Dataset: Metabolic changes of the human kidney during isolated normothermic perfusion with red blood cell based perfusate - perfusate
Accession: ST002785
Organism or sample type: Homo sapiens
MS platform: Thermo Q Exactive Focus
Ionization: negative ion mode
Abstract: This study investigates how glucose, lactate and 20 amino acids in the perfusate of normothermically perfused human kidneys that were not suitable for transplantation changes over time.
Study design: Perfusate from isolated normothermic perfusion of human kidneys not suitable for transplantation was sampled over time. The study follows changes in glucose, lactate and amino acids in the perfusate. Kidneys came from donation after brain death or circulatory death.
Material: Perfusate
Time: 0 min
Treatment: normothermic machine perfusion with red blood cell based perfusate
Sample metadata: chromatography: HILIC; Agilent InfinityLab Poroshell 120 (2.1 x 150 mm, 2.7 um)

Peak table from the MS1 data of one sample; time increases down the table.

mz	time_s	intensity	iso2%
196.903	895	3.0e4	-
174.899	895	5.3e4	-
118.999	895	4.1e4	-
175.018	896	1.9e5	-
125.900	896	3.8e4	-
175.006	896	4.5e4	-
156.894	896	3.2e4	-
175.020	897	1.9e5	-
119.069	897	5.3e4	-
76.970	898	5.5e4	-
196.902	898	3.3e4	-
174.895	898	1.9e5	-
125.900	898	3.1e4	-
78.958	899	2.0e5	-
76.979	899	3.0e4	-
196.903	900	3.4e4	-
119.070	900	5.0e4	-
163.024	901	3.6e4	-
78.959	902	2.0e5	-
175.017	902	1.9e5	-
119.069	902	5.0e4	-
111.000	902	4.6e4	-
247.990	902	3.1e4	-
175.007	902	3.1e4	-
156.894	903	2.9e4	-
174.893	904	1.8e5	-
85.029	904	5.2e4	-
118.999	904	5.0e4	-
358.906	904	4.3e4	-
76.970	904	6.2e4	-
78.958	905	2.1e5	-
76.970	906	5.4e4	-
175.020	906	1.6e5	-
156.893	908	3.0e4	-
196.903	908	3.4e4	-
76.970	909	5.9e4	-
174.892	909	1.5e5	-
85.029	910	5.6e4	-
174.897	911	7.9e4	-
175.005	911	3.5e4	-
